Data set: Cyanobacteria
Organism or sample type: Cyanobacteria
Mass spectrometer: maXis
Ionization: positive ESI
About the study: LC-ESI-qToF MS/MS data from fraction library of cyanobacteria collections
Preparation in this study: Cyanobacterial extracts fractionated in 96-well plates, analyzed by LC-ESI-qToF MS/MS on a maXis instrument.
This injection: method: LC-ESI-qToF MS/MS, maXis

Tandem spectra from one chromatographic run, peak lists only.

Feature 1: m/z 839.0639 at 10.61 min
# Tall, >33%
226.949
# Medium, 8-33%
74.908	298.943	362.923	363.947	424.478	430.907	566.887	607.907	702.865	706.951	770.848	771.460	835.429

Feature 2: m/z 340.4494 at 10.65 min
# Tall, >33%
129.985	137.092	144.077	171.042	201.075	273.176	282.943	303.152	338.169	338.347

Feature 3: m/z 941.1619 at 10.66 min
# Tall, >33%
522.593	523.597
# Medium, 8-33%
158.962	226.951	524.609	838.852
# Short, <8%
106.947	349.171	362.926	430.917	521.579	523.686	525.588	573.371

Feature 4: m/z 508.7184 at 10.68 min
# Tall, >33%
177.108	256.253	256.298	278.296	304.965	437.235	441.296	442.300	484.820	506.562	507.205
# Medium, 8-33%
94.061	365.170	464.246

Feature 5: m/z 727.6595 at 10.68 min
# Tall, >33%
157.099	226.955	245.061	252.874	304.979	320.873	325.196	388.861	456.850	525.821	658.364	685.418	725.462	725.561

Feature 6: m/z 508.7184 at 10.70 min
# Tall, >33%
441.295
# Medium, 8-33%
107.963	158.964	226.951	256.294	301.947	306.892	421.214	437.230	439.144	442.309	505.534	506.290	506.520

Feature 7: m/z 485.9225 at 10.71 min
# Tall, >33%
442.301	482.534	483.530
# Medium, 8-33%
153.132	225.153	254.281	333.727	359.131	364.197	439.235	443.316	483.074	483.316	484.413

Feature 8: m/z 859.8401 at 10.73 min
# Tall, >33%
441.298
# Medium, 8-33%
442.301
# Short, <8%
226.947	270.972	281.910	315.154	412.699	425.940	443.306	446.845	459.292	522.593	728.770	857.512

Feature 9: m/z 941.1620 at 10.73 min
# Tall, >33%
522.598	523.598
# Medium, 8-33%
226.951	524.605
# Short, <8%
265.966	326.070	362.927	397.252	430.913	441.296	522.466	522.508	525.388	754.781

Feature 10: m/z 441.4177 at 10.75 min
# Tall, >33%
129.992	144.935	191.022	199.094	217.118	224.038	236.987	272.124	285.092	315.164	329.235	438.360	439.238	439.321

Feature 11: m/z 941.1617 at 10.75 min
# Tall, >33%
522.596	523.599
# Medium, 8-33%
226.950	524.598
# Short, <8%
265.960	388.237	441.288	442.302	498.900	524.007	525.390	525.605	809.818	809.878

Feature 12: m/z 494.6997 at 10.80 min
# Tall, >33%
158.961	190.905	226.951	227.199	236.898	270.323	308.334	362.926	447.289	451.131	492.309	492.546	492.822
# Medium, 8-33%
323.000

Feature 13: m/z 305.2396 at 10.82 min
# Tall, >33%
90.982	212.226	238.906	241.033	263.121	265.061	303.040	303.103	303.136

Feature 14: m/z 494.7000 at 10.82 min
# Tall, >33%
158.969	226.951	294.940	339.238	426.161	492.229	492.539
# Medium, 8-33%
111.120	201.106	243.933	362.928	387.478	425.176	427.286

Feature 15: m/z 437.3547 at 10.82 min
# Tall, >33%
173.078	184.887	185.892	245.056	268.291	300.955	302.864	320.863	368.998	373.110	387.877	417.254	434.739	435.250

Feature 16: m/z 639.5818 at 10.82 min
# Tall, >33%
163.030	200.956	209.035	226.954	227.943	257.044	364.941	365.182	427.925	428.189	553.310	569.307	597.780	637.540

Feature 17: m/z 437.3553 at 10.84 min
# Tall, >33%
98.984	211.130	216.920	239.153	315.167	332.385	363.247	371.247	407.776	434.283	435.215	435.299	435.339	435.759

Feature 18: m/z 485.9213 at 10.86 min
# Tall, >33%
442.297	483.534
# Medium, 8-33%
149.093	197.982	226.963	255.291	279.152	319.120	352.901	362.929	371.354	419.915	482.530	483.262

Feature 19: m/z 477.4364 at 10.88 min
# Tall, >33%
97.112	149.024	155.146	228.231	228.273	256.264	256.305	311.330	405.912	434.309	441.286	442.758	475.281	475.342

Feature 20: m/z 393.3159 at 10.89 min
# Tall, >33%
149.021	184.881	186.886	227.959	252.844	265.849	289.192	313.175	349.141	356.759	391.057	391.136	391.219	391.376

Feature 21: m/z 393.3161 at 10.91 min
# Tall, >33%
107.962	127.035	158.964	174.111	226.979	257.070	268.306	319.183	391.153	391.198
# Medium, 8-33%
165.133	226.943	350.959	391.278

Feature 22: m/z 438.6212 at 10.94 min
# Tall, >33%
123.077	133.091	165.018	184.893	214.249	226.948	240.252	253.889	265.953	300.971	308.880	315.150	344.794	423.144

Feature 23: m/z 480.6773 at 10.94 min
# Tall, >33%
254.281	256.258	441.294	442.300
# Medium, 8-33%
144.076	229.241	257.265	284.295	431.014	464.517	477.279	478.286	478.785	479.132

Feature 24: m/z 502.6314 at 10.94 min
# Tall, >33%
129.992	175.019	184.887	186.876	226.947	278.167	294.983	300.969	363.945	388.838	437.239	441.292	442.264	500.284

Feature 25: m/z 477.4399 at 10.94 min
# Tall, >33%
256.260	433.351	475.349
# Medium, 8-33%
100.075	116.057	210.225	212.200	226.955	242.285	270.980	337.143	443.235	474.801	474.970

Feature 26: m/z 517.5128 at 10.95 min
# Tall, >33%
189.014	220.074	226.948	239.743	268.306	268.894	352.003	377.218	413.252	477.308	485.278	486.338	514.347	515.318

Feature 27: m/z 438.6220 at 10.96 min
# Tall, >33%
129.988	184.887	212.992	214.249	226.958	242.278	259.109	273.090	302.968	333.193	368.956	371.211	373.184	435.092

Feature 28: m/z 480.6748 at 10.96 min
# Tall, >33%
441.298	442.298	443.289
# Medium, 8-33%
228.233	238.998	254.284	255.302	256.261	256.306	263.189	283.328	284.299	422.220	478.301

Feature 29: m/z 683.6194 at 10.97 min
# Tall, >33%
190.923	226.950	263.128	311.302	341.279	681.432	681.564
# Medium, 8-33%
221.103	262.261	295.188	469.932	477.950	611.469	674.863

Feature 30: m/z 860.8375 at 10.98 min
# Tall, >33%
226.954	441.301	442.296
# Medium, 8-33%
315.154	317.178	320.856	420.900	430.897	438.506	439.503	440.517	443.294	592.829	790.294

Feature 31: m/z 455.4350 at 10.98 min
# Tall, >33%
213.066	228.866	252.880	254.277	289.102	289.183	311.190	320.869	371.139	371.185	421.232	452.485	453.212	453.788

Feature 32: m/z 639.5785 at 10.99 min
# Tall, >33%
637.539
# Medium, 8-33%
144.106	255.150	266.970	283.268	362.930	372.190	504.930	553.291	566.888	619.730	636.467	637.411	637.891

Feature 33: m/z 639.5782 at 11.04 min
# Tall, >33%
637.535
# Medium, 8-33%
129.993	171.098	226.951	283.262	401.948	553.312	569.320	636.351
# Short, <8%
264.270	285.280	357.213	359.220	370.217

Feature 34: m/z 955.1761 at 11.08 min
# Tall, >33%
226.950	522.596	523.603
# Medium, 8-33%
265.960	362.928	455.303	524.602	525.589	583.875
# Short, <8%
430.909	508.900	523.667	696.798	895.228

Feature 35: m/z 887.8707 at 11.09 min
# Tall, >33%
226.953	455.312
# Medium, 8-33%
265.962	272.970	317.949	325.055	330.252	442.309	456.321	457.335	466.533	468.280	520.347	769.566

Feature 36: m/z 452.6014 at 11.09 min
# Tall, >33%
179.109	184.896	256.268	279.109	287.157	291.217	315.152	338.127	385.243	413.268	449.366
# Medium, 8-33%
200.195	320.861	375.218

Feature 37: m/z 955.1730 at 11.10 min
# Tall, >33%
522.596	523.599
# Medium, 8-33%
226.950	498.905	524.601
# Short, <8%
226.989	228.957	265.980	430.909	441.306	522.523	536.595	679.117	951.601

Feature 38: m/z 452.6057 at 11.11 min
# Tall, >33%
165.011	178.989	226.242	228.231	239.230	252.868	268.208	315.166	383.133	385.173	413.259	450.413

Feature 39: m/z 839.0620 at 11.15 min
# Tall, >33%
226.953
# Medium, 8-33%
158.965	175.182	227.957	265.965	362.926	566.886	634.878	702.852	703.854	758.962	771.475	772.500	837.548

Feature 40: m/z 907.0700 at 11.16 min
# Tall, >33%
226.950	904.584
# Medium, 8-33%
158.968	320.861	353.201	362.927	455.303	480.535	634.869	702.862	703.873	704.881	770.845	903.551

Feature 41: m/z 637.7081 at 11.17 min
# Tall, >33%
158.963	226.951	430.918
# Medium, 8-33%
90.976	207.108	235.133	283.267	362.925	498.848	498.907	566.904	569.302	635.435	635.516

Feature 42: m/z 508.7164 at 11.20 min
# Tall, >33%
144.077	235.139	252.279	270.317	301.219	332.193	417.244	437.240	441.299	469.316	505.310	505.539	506.543	507.206

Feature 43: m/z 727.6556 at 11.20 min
# Tall, >33%
158.961	181.948	226.953	249.943	440.160	457.854	522.836	525.364	659.555	685.435	686.440	725.436	725.603
# Medium, 8-33%
442.270

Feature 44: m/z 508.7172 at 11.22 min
# Tall, >33%
140.156	238.928	254.287	257.303	265.996	284.331	304.968	337.132	382.743	407.201	441.302	442.307	469.390	506.571

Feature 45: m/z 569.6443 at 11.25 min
# Tall, >33%
158.964	226.948	265.960	291.190	362.924	430.914
# Medium, 8-33%
122.099	258.274	292.201	294.937	360.819	363.928	498.902	522.620

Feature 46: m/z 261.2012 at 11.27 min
# Tall, >33%
259.116
# Medium, 8-33%
162.134	187.066	190.909	197.947	205.139	242.186	254.905	258.272	259.285

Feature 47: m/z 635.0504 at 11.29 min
# Tall, >33%
158.963	226.950	265.976	362.928	430.914	633.453
# Medium, 8-33%
227.956	351.353	359.222	363.932	566.879	569.315	595.482	633.389

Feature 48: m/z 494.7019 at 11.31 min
# Tall, >33%
226.954	451.399	452.480	455.317
# Medium, 8-33%
207.998	242.289	270.320	326.881	362.925	456.319	463.268	488.410	491.305	492.302

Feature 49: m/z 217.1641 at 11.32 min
# Tall, >33%
121.868	147.048	215.125	215.155
# Medium, 8-33%
215.084

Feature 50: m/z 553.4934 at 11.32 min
# Tall, >33%
497.280	498.287	508.548	551.357
# Medium, 8-33%
226.956	254.287	274.179	280.901	441.212	499.289	509.543	550.618	551.619	551.841

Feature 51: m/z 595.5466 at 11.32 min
# Tall, >33%
226.952	497.282	498.285	593.517
# Medium, 8-33%
157.084	274.126	362.918	395.821	441.204	499.282	526.282	529.322	553.355	558.578

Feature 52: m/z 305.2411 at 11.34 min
# Tall, >33%
148.984	262.117	262.146	266.153	300.927	303.140

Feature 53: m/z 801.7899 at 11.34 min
# Tall, >33%
158.964	162.816	226.952	313.931	322.860	358.888	381.200	385.235	430.916	455.082	498.898	522.576	634.878	799.478

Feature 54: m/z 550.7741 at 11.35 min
# Tall, >33%
210.123	226.951	283.327	477.269	477.791	481.260	482.265	497.277	498.266	503.257	508.544	509.547
# Medium, 8-33%
134.022	286.305

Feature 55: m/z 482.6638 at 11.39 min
# Tall, >33%
441.299	480.548
# Medium, 8-33%
141.162	156.141	210.107	245.071	254.284	267.070	353.205	415.183	415.832	442.303	443.301	446.285

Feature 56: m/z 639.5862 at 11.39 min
# Tall, >33%
637.536
# Medium, 8-33%
228.957	239.201	265.966	299.201	312.279	346.688	431.928	500.950	569.310	582.600	591.301	636.400	637.386

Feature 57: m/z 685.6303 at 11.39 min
# Tall, >33%
683.430
# Medium, 8-33%
151.116	158.961	160.972	252.877	266.992	271.081	331.883	430.934	531.475	566.926	681.552	682.393	682.567

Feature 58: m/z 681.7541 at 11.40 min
# Tall, >33%
173.080	174.106	214.176	362.926	379.904	420.837	479.337	566.860	613.357	662.450	664.467	678.491	678.615	679.585

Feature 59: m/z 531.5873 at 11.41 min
# Tall, >33%
226.952	529.317
# Medium, 8-33%
158.961	240.261	247.135	277.199	301.816	325.061	351.163	362.930	451.817	463.488	528.457	529.814

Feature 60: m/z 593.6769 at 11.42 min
# Tall, >33%
173.071	184.889	388.854	525.291	526.292
# Medium, 8-33%
213.004	215.091	226.979	243.154	295.236	456.840	523.324	591.348	591.602

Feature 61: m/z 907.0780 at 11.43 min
# Tall, >33%
226.949	540.231	627.245	905.541
# Medium, 8-33%
362.924	430.916	494.557	505.226	583.249	628.237	634.868	702.872	903.570	904.565

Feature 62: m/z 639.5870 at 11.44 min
# Tall, >33%
637.536
# Medium, 8-33%
129.987	136.120	155.069	226.952	227.195	283.244	283.268	362.926	381.302	401.964	569.312	595.497	636.432

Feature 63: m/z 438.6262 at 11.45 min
# Tall, >33%
121.058	135.002	243.287	270.322	281.327	285.305	303.160	303.215	315.173	359.212	372.157	375.259	433.791	436.406

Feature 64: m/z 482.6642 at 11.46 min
# Tall, >33%
480.553
# Medium, 8-33%
238.265	254.283	441.298	442.297
# Short, <8%
228.232	240.268	243.946	257.278	397.146	447.784	479.513	480.346	480.669

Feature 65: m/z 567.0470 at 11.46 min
# Tall, >33%
158.962	226.951	362.926	430.912
# Medium, 8-33%
133.087	155.065	265.960	266.136	292.961	294.950	294.977	458.942	564.353	564.919

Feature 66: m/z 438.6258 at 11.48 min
# Tall, >33%
149.021	293.276	303.206	317.985	332.168	342.764	367.198	368.251	371.159	376.854	395.958	398.937	427.002	436.133

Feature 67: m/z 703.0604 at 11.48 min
# Tall, >33%
226.950	430.914
# Medium, 8-33%
158.966	178.102	223.996	265.960	273.181	362.929	421.278	434.953	498.900	566.893	699.461	700.395

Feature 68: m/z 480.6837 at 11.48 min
# Tall, >33%
166.092	242.284	254.282	413.275	441.296	442.302	478.274
# Medium, 8-33%
250.952	258.290	377.704	450.480	464.512	474.299	478.474

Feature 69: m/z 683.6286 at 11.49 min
# Tall, >33%
173.081	226.956	613.366	681.568
# Medium, 8-33%
235.171	255.241	257.094	366.200	402.310	548.983	554.394	558.327	617.523	681.424

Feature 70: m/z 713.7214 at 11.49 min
# Tall, >33%
226.954	711.436
# Medium, 8-33%
158.967	269.987	304.291	401.941	438.296	450.924	497.287	508.967	524.822	649.436	710.611	711.550

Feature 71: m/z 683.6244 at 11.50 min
# Tall, >33%
226.949	681.567
# Medium, 8-33%
150.132	195.117	256.967	311.306	341.210	447.898	546.043	613.370	614.348	664.452	681.406	681.659

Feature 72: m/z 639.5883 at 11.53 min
# Tall, >33%
637.535
# Medium, 8-33%
130.159	203.036	228.996	244.117	256.169	283.261	345.990	347.290	362.935	545.336	569.325	637.065	637.385

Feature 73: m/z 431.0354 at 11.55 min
# Tall, >33%
226.952
# Medium, 8-33%
158.963	227.955	228.953	429.167	429.317
# Short, <8%
74.015	211.035	293.121	294.941	362.930	415.177	429.267	429.382

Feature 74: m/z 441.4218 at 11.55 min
# Tall, >33%
438.505	439.502
# Medium, 8-33%
214.255	315.162	371.171	439.262
# Short, <8%
215.264	232.975	288.148	306.174	314.145	375.239	376.709	439.233

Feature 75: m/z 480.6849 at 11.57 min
# Tall, >33%
254.285	293.199	380.429	441.297	442.289	478.242
# Medium, 8-33%
106.946	231.114	258.282	415.947	439.269	477.750	478.328	479.163

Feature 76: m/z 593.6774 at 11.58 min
# Tall, >33%
173.077	215.194	226.941	226.960	268.305	317.217	323.925	456.861	475.682	509.301	517.529	525.287	591.391	591.822

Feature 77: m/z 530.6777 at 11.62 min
# Tall, >33%
226.951	232.123	287.136	321.171	325.058	505.336
# Medium, 8-33%
111.103	158.964	243.928	266.055	276.112	314.322	510.452	528.079

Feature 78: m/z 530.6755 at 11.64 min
# Tall, >33%
158.973	226.950	256.957
# Medium, 8-33%
114.095	216.929	243.960	367.031	395.202	454.870	469.214	487.310	498.930	527.295	528.585

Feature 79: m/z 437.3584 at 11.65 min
# Tall, >33%
129.987	156.076	184.891	214.247	214.271	284.298	300.994	304.989	388.868	406.235	419.222	435.373	435.443	437.358

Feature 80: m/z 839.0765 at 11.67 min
# Tall, >33%
226.952	362.925	430.912	702.864
# Medium, 8-33%
228.957	265.964	294.939	431.912	498.908	522.594	770.857	771.500	773.863	837.537

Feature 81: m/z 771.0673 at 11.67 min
# Tall, >33%
226.951	634.875
# Medium, 8-33%
158.963	265.963	294.938	345.336	362.926	430.917	433.879	498.908	566.892	635.882	702.869	769.462

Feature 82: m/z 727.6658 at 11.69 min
# Tall, >33%
226.952	657.381	685.438	686.436	687.427	725.665
# Medium, 8-33%
156.989	408.189	445.115	592.819	592.854	685.136	724.517	725.574

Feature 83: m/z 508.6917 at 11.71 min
# Tall, >33%
256.263	256.295	257.265	265.962	284.293	441.301	469.336
# Medium, 8-33%
158.967	200.102	382.190	421.226	492.543	505.536	506.780

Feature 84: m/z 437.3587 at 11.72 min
# Tall, >33%
129.987	184.891	227.952	242.299	252.885	268.296	278.155	297.251	300.977	320.870	371.152	416.073	428.968	434.272

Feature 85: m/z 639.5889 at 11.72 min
# Tall, >33%
637.538
# Medium, 8-33%
95.090	351.899	430.909	431.932	436.854	454.686	569.305	570.324	637.356	637.389	639.596
# Short, <8%
130.161	362.919

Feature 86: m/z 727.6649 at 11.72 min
# Tall, >33%
226.950	685.447	686.448
# Medium, 8-33%
120.994	173.077	184.886	215.084	265.990	323.067	331.203	530.524	595.962	724.602	725.626

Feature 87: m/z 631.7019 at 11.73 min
# Tall, >33%
158.963	226.952	362.925
# Medium, 8-33%
122.095	125.071	125.111	215.104	294.940	430.918	431.914	443.299	498.888	629.367	629.529

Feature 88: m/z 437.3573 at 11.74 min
# Tall, >33%
184.877	186.893	221.204	232.979	242.286	252.883	303.163	329.250	352.298	369.067	370.077	371.153	435.233	435.294

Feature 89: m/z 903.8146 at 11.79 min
# Tall, >33%
226.949
# Medium, 8-33%
158.965	294.945	362.923	430.911	498.900	540.236	566.891	634.869	665.878	702.864	703.880	770.842	771.897

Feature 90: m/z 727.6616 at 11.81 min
# Tall, >33%
109.086	226.955	252.871	296.124	319.131	361.051	424.342	470.960	608.526	685.444	724.472	725.384	725.588	725.638

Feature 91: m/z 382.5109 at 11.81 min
# Tall, >33%
134.997	156.956	158.158	181.045	184.880	282.305	315.191	317.902	337.973	340.847	342.240	380.205
